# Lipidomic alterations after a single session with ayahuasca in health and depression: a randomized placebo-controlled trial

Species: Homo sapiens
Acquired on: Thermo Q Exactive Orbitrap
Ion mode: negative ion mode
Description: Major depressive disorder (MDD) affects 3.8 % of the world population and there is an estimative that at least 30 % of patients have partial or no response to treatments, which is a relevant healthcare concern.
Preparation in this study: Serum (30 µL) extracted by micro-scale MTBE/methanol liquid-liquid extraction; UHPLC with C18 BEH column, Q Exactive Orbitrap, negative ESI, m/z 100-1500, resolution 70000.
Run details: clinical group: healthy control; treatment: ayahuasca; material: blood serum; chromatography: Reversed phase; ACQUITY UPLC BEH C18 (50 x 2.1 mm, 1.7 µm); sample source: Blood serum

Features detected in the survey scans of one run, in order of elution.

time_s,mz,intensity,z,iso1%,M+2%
337,149.0607,8.7e4,-,-,-
339,295.9203,1.5e5,-,-,-
339,223.7983,8.8e4,-,-,-
341,146.9719,1.2e5,-,-,-
342,216.9886,1.1e5,-,-,-
342,257.2397,9.8e4,-,-,-
342,187.1340,9.2e4,-,-,-
343,125.9002,1.3e5,-,-,-
344,140.9734,1.1e5,-,-,-
345,211.9314,9.1e4,-,-,-
346,256.9195,1.2e5,-,-,-
346,393.9050,1.1e5,-,-,-
346,142.0122,1.1e5,-,-,-
347,360.1930,2.3e5,-,-,-
347,217.0171,1.2e5,-,-,-
347,243.1602,8.7e4,-,-,-
348,183.0047,8.7e4,-,-,-
348,141.0115,2.6e5,-,-,-
349,540.3283,2.3e5,-,-,-
349,194.9281,9.7e4,-,-,-
349,213.1135,9.1e4,-,-,-
350,216.9186,1.4e5,-,-,-
351,125.0432,9.3e4,-,-,-
351,430.8355,9.9e4,-,-,-
352,442.8667,1.2e5,-,-,-
352,368.2420,1.2e5,-,-,-
352,343.2853,1.0e5,-,-,-
352,209.0044,1.0e5,-,-,-
352,219.9991,8.6e4,-,-,-
353,689.5577,3.6e5,1,54,-
353,421.2995,3.3e5,1,26,-
353,441.2504,2.5e5,-,-,-
353,425.2760,2.1e5,-,-,-
353,457.2295,1.7e5,-,-,-
353,351.2520,1.1e5,-,-,-
353,331.1763,8.7e4,-,-,-
354,364.8892,4.4e5,1,22,-
354,523.2565,2.2e5,-,-,-
354,447.2712,2.1e5,-,-,-
354,188.0354,1.4e5,-,-,-
354,279.9180,1.3e5,-,-,-
354,341.2229,1.2e5,-,-,-
354,381.2409,9.5e4,-,-,-
354,364.9282,8.9e4,-,-,-
354,846.6136,8.9e4,-,-,-
354,538.9986,1.9e5,-,-,-
354,122.0329,1.0e5,-,-,-
355,361.1871,9.2e4,-,-,-
356,158.9889,1.2e5,-,-,-
356,433.9554,1.1e5,-,-,-
356,224.0232,9.4e4,-,-,-
358,540.3210,5.1e5,1,26,-
358,141.0114,2.3e5,-,-,-
358,513.3032,1.2e5,-,-,-
358,224.9930,1.1e5,-,-,-
358,255.9606,9.5e4,-,-,-
358,361.0120,9.4e4,-,-,-
360,415.3066,3.9e5,1,26,-
360,483.2632,1.1e5,-,-,-
361,301.1295,8.6e4,-,-,-
363,330.9471,1.1e5,-,-,-
363,216.9921,3.5e5,-,-,-
363,141.0116,2.4e5,-,-,-
363,146.9597,1.3e5,-,-,-
365,406.9361,1.1e5,-,-,-
365,241.1809,9.9e4,-,-,-
366,480.3097,4.1e5,-,-,-
366,279.9180,1.9e5,-,-,-
366,237.9505,8.9e4,-,-,-
368,146.9720,1.2e5,-,-,-
369,481.3135,9.1e4,-,-,-
371,209.9690,4.0e5,-,-,-
371,276.9429,8.6e4,-,-,-
372,604.3622,3.2e5,1,38,-
372,141.0113,2.4e5,-,-,-
372,453.2891,1.0e5,-,-,-
373,218.9633,8.6e4,-,-,-
374,146.9719,1.2e5,-,-,-
374,217.0904,1.1e5,-,-,-
374,216.9189,1.4e5,-,-,-
375,289.9087,1.3e5,-,-,-
376,165.0408,9.4e4,-,-,-
377,183.0331,9.7e4,-,-,-
377,457.9984,8.8e4,-,-,-
377,242.1763,2.0e5,-,-,-
378,139.0071,9.0e4,-,-,-
378,470.2605,8.7e4,-,-,-
379,141.0628,1.2e5,-,-,-
379,283.1917,9.3e4,-,-,-
379,361.1868,8.8e4,-,-,-
380,221.9994,8.9e4,-,-,-
381,636.3489,2.0e5,1,39,-
382,217.0875,1.3e5,-,-,-
382,146.9718,1.1e5,-,-,-
382,530.3014,9.3e4,-,-,-
382,279.9180,8.7e4,-,-,-
386,125.9000,1.2e5,-,-,-
387,225.1133,9.0e4,-,-,-
388,430.8357,1.1e5,-,-,-
388,217.0909,9.2e4,-,-,-
388,140.9724,1.3e5,-,-,-
388,243.1601,8.6e4,-,-,-
389,364.9282,1.1e5,-,-,-
389,141.0920,9.0e4,-,-,-
390,614.9844,1.1e5,-,-,-
391,389.0765,1.3e5,-,-,-
391,434.9323,1.1e5,-,-,-
391,449.2040,1.0e5,-,-,-
392,507.1214,2.0e5,-,-,-
393,141.0115,2.4e5,-,-,-
393,216.9177,1.3e5,-,-,-
393,146.9721,1.2e5,-,-,-
393,501.0879,1.1e5,-,-,-
393,219.9991,9.9e4,-,-,-
394,401.2182,9.4e4,-,-,-
394,176.9810,9.3e4,-,-,-
395,580.3622,3.5e5,1,30,-
395,330.9561,1.3e5,-,-,-
395,442.9798,1.2e5,-,-,-
395,125.9001,9.5e4,-,-,-
395,221.8004,9.2e4,-,-,-
396,473.2825,1.1e5,-,-,-
396,236.9531,1.2e5,-,-,-
396,204.0265,1.1e5,-,-,-
397,217.0905,8.6e4,-,-,-
399,233.9786,9.1e4,-,-,-
400,391.9083,4.5e5,-,-,-
400,141.0610,1.3e5,-,-,-
400,125.9003,1.3e5,-,-,-
401,147.9630,1.7e5,-,-,-
401,213.0155,9.1e4,-,-,-
402,311.2956,3.8e5,1,20,-
402,141.0111,2.2e5,-,-,-
402,469.8853,1.3e5,-,-,-
403,371.8684,1.2e5,-,-,-
403,470.2606,9.0e4,-,-,-
405,197.9632,1.6e5,-,-,-
405,141.0113,2.4e5,-,-,-
405,357.1919,8.9e4,-,-,-
408,141.0629,9.6e4,-,-,-
408,276.9430,8.8e4,-,-,-
408,217.0906,8.7e4,-,-,-
408,221.9995,9.0e4,-,-,-
409,532.9816,1.1e5,-,-,-
410,279.9181,1.4e5,-,-,-
410,242.1763,2.4e5,-,-,-
410,216.9173,1.2e5,-,-,-
411,366.8860,2.1e5,-,-,-
414,221.9995,9.6e4,-,-,-
414,127.0765,8.6e4,-,-,-
414,301.0778,8.6e4,-,-,-
415,161.0456,9.4e4,-,-,-
415,461.3490,9.1e4,-,-,-
416,183.0048,8.9e4,-,-,-
417,369.3012,1.0e5,-,-,-
418,146.9720,1.2e5,-,-,-
418,375.1662,1.1e5,-,-,-
418,221.8004,9.0e4,-,-,-
419,597.2178,1.1e5,-,-,-
419,130.9922,1.6e5,-,-,-
419,125.9002,1.2e5,-,-,-
420,530.3018,4.2e5,1,29,39
420,328.9590,2.7e5,-,-,-
420,334.8968,2.1e5,-,-,-
420,223.7983,1.3e5,-,-,-
420,381.0328,9.5e4,-,-,-
421,712.3362,3.5e5,1,38,-
421,278.0007,2.9e5,-,-,-
421,622.3339,1.1e5,-,-,-
422,480.3100,4.6e5,1,29,-
422,557.3208,1.1e5,-,-,-
422,1049.6779,1.0e5,1,44,-
422,652.3230,9.5e4,-,-,-
422,243.1601,9.2e4,-,-,-
422,297.2800,2.4e5,-,-,-
422,718.3521,1.4e5,-,-,-
422,385.9707,1.2e5,-,-,-
422,794.3375,1.0e5,-,-,-
422,352.9490,9.6e4,-,-,-
422,130.0873,8.9e4,-,-,-
422,431.2286,8.9e4,-,-,-
422,257.2395,8.7e4,-,-,-
423,346.8786,3.3e5,-,-,-
423,567.2245,2.3e5,-,-,-
423,638.3551,1.2e5,-,-,-
423,267.2331,9.3e4,-,-,-
424,348.8757,1.7e5,-,-,-
424,279.9180,1.7e5,-,-,-
424,141.0245,1.2e5,-,-,-
425,165.0408,8.7e4,-,-,-
425,396.2781,8.7e4,-,-,-
425,520.2814,3.5e5,-,-,-
425,591.2800,2.7e5,-,-,-
425,624.2363,1.4e5,1,62,-
425,290.9060,9.0e4,-,-,-
426,332.8839,8.6e4,-,-,-
427,403.3067,2.4e5,-,-,-
427,269.0133,8.6e4,-,-,-
427,237.9506,8.7e4,-,-,-
428,146.9720,1.2e5,-,-,-
428,711.2892,1.0e5,-,-,-
429,271.1189,8.9e4,-,-,-
430,188.8976,2.1e5,-,-,-
430,301.1292,8.5e4,-,-,-
431,178.9632,9.2e4,-,-,-
432,141.0116,2.4e5,-,-,-
432,227.1290,9.4e4,-,-,-
433,569.2224,9.5e4,-,-,-
433,125.0432,9.1e4,-,-,-
433,572.8051,8.8e4,-,-,-
433,415.2337,8.8e4,-,-,-
433,355.9779,3.5e5,-,-,-
433,373.8976,1.7e5,-,-,-
434,467.2863,1.1e5,-,-,-
434,336.8938,9.7e4,-,-,-
435,137.0607,1.3e5,-,-,-
435,789.6129,1.0e5,-,-,-
436,566.3466,1.3e5,-,-,-
436,190.8946,1.4e5,-,-,-
437,662.3652,1.7e5,-,-,-
437,234.9758,8.6e4,-,-,-
438,148.9701,2.5e5,-,-,-
439,547.3113,1.0e5,-,-,-
439,248.0801,1.0e5,-,-,-
440,141.0113,2.6e5,-,-,-
440,146.9597,1.2e5,-,-,-
442,216.9884,1.2e5,-,-,-
442,301.0106,9.4e4,-,-,-
443,125.9000,1.2e5,-,-,-
444,372.8656,1.0e5,-,-,-
445,279.9178,2.3e5,-,-,-
445,125.0972,1.2e5,-,-,-
445,387.2025,9.6e4,-,-,-
445,169.0170,9.8e4,-,-,-
445,257.2399,9.2e4,-,-,-
446,520.2812,3.5e5,-,-,-
446,673.4323,2.0e5,-,-,-
446,257.1031,1.0e5,-,-,-
447,513.3030,2.9e5,1,38,-
447,400.3067,2.6e5,-,-,-
447,134.8652,2.5e5,-,-,-
447,282.9713,2.1e5,-,-,-
447,431.0292,1.6e5,-,-,-
447,510.3286,1.4e5,-,-,-
447,452.0727,1.2e5,-,-,-
447,445.2659,1.0e5,-,-,-
447,490.8732,9.1e4,-,-,-
447,184.0979,8.8e4,-,-,-
447,354.0131,2.9e5,-,-,-
447,104.3319,1.9e5,-,-,-
447,228.0452,1.8e5,-,-,-
447,259.1552,1.2e5,-,-,-
447,139.0071,1.2e5,-,-,-
447,357.1921,1.2e5,-,-,-
447,126.9872,1.1e5,-,-,-
447,408.8700,1.0e5,-,-,-
447,389.0768,9.4e4,-,-,-
447,425.0538,9.3e4,-,-,-
448,355.0108,5.0e5,1,19,-
448,591.2801,4.9e5,1,38,48
448,417.0954,3.1e5,-,-,-
448,252.9787,2.4e5,-,-,-
448,689.5578,2.0e5,-,-,-
448,400.9985,2.0e5,-,-,-
448,492.2474,1.7e5,-,-,-
448,319.0339,1.7e5,-,-,-
448,641.5725,1.7e5,-,-,-
448,669.2953,1.4e5,-,-,-
448,378.0580,1.3e5,-,-,-
448,259.1188,1.2e5,-,-,-
448,299.1499,1.2e5,-,-,-
448,202.9968,1.1e5,-,-,-
448,497.3156,1.1e5,-,-,-
448,659.5497,1.1e5,-,-,-
448,301.1659,1.0e5,-,-,-
448,111.0200,9.7e4,-,-,-
448,178.1237,9.4e4,-,-,-
448,435.8613,8.6e4,-,-,-
449,417.1014,2.2e5,-,-,-
449,445.2571,2.0e5,-,-,-
449,318.0367,1.7e5,-,-,-
449,515.2997,1.5e5,-,-,-
449,229.1445,1.4e5,-,-,-
449,639.2645,1.2e5,-,-,-
449,157.0505,1.0e5,-,-,-
449,684.5978,9.8e4,-,-,-
449,459.2607,9.7e4,-,-,-
449,402.9971,9.1e4,-,-,-
449,361.1870,8.9e4,-,-,-
450,280.9743,4.0e5,-,-,-
450,265.1480,1.7e5,-,-,-
450,430.9916,1.4e5,-,-,-
450,187.1340,1.0e5,-,-,-
450,401.2182,9.8e4,-,-,-
450,183.0047,9.3e4,-,-,-
450,620.2976,1.4e5,-,-,-
450,173.0455,1.2e5,-,-,-
450,302.9992,1.2e5,-,-,-
450,330.9472,1.1e5,-,-,-
450,550.8399,1.1e5,-,-,-
450,381.3373,1.0e5,-,-,-
450,215.1653,9.3e4,-,-,-
450,343.1763,9.3e4,-,-,-
451,132.8679,3.8e5,-,-,-
451,531.2841,2.0e5,-,-,-
452,161.0455,9.4e4,-,-,-
452,301.0103,8.8e4,-,-,-
453,434.9323,9.4e4,-,-,-
453,372.8661,1.0e5,-,-,-
453,163.0401,9.2e4,-,-,-
454,130.9922,1.3e5,-,-,-
454,255.9606,9.9e4,-,-,-
456,217.0882,1.2e5,-,-,-
456,209.9690,3.6e5,-,-,-
456,371.8684,1.4e5,-,-,-
456,197.9632,1.2e5,-,-,-
456,125.9002,1.1e5,-,-,-
456,274.9623,9.1e4,-,-,-
458,301.1658,9.6e4,-,-,-
459,141.0619,1.3e5,-,-,-
459,467.2863,1.2e5,-,-,-
459,141.0095,9.4e4,-,-,-
461,373.8977,1.3e5,-,-,-
462,385.9706,1.4e5,-,-,-
462,146.9720,9.2e4,-,-,-
462,236.9531,8.9e4,-,-,-
463,393.9050,1.1e5,-,-,-
463,512.8384,9.2e4,-,-,-
464,467.2864,1.4e5,-,-,-
464,147.9630,1.3e5,-,-,-
464,256.9195,1.0e5,-,-,-
464,365.8888,9.0e4,-,-,-
465,391.9083,3.6e5,-,-,-
465,469.8852,1.0e5,-,-,-
465,233.9785,1.0e5,-,-,-
465,190.8946,9.4e4,-,-,-
467,465.2801,1.5e5,-,-,-
467,275.0263,1.3e5,-,-,-
467,805.4398,1.5e5,-,-,-
467,146.9720,1.1e5,-,-,-
467,381.0329,9.4e4,-,-,-
467,178.1238,8.8e4,-,-,-
470,355.9779,3.4e5,-,-,-
470,366.8861,2.1e5,-,-,-
470,352.9491,1.1e5,-,-,-
470,319.0336,8.9e4,-,-,-
470,141.0615,1.1e5,-,-,-
470,430.8354,1.1e5,-,-,-
470,433.9555,9.5e4,-,-,-
471,624.2361,1.7e5,-,-,-
471,396.1465,9.1e4,-,-,-
472,316.9245,1.2e5,-,-,-
473,580.3624,4.4e5,1,29,-
473,469.3120,1.2e5,-,-,-
473,465.0356,9.0e4,-,-,-
473,141.0115,2.5e5,-,-,-
473,229.1444,1.0e5,-,-,-
474,567.2245,2.4e5,-,-,-
474,186.1137,9.2e4,-,-,-
474,470.2606,9.2e4,-,-,-
474,393.1712,8.9e4,-,-,-
475,372.8655,9.5e4,-,-,-
476,346.8786,2.8e5,-,-,-
476,332.8838,9.7e4,-,-,-
476,403.2333,9.0e4,-,-,-
477,454.2914,1.0e5,-,-,-
477,333.1556,9.6e4,-,-,-
477,376.8916,8.8e4,-,-,-
478,442.8666,9.3e4,-,-,-
478,411.3482,9.2e4,-,-,-
479,789.4446,1.1e5,-,-,-
479,129.0194,1.0e5,-,-,-
479,452.0731,9.5e4,-,-,-
479,259.1553,1.0e5,-,-,-
479,508.2814,9.9e4,-,-,-
480,345.1556,1.2e5,-,-,-
480,381.0330,9.8e4,-,-,-
481,183.0330,1.4e5,-,-,-
481,468.2543,1.1e5,-,-,-
481,375.1663,1.1e5,-,-,-
481,484.2640,1.1e5,-,-,-
481,403.3067,1.1e5,-,-,-
481,485.2133,1.0e5,-,-,-
481,331.1764,1.0e5,-,-,-
482,465.2728,4.6e5,-,-,-
482,246.9942,1.2e5,-,-,-
482,245.1032,1.1e5,-,-,-
482,621.2078,1.1e5,-,-,-
482,503.2858,9.5e4,-,-,-
482,131.0614,9.4e4,-,-,-
482,548.2577,2.7e5,1,41,-
482,685.6001,1.2e5,-,-,-
482,192.1394,1.2e5,-,-,-
482,285.2074,8.7e4,-,-,-
483,157.0058,1.2e5,-,-,-
483,283.1918,1.1e5,-,-,-
483,357.1917,1.0e5,-,-,-
483,209.0044,1.0e5,-,-,-
484,228.0453,2.3e5,-,-,-
484,465.5791,1.9e5,-,-,-
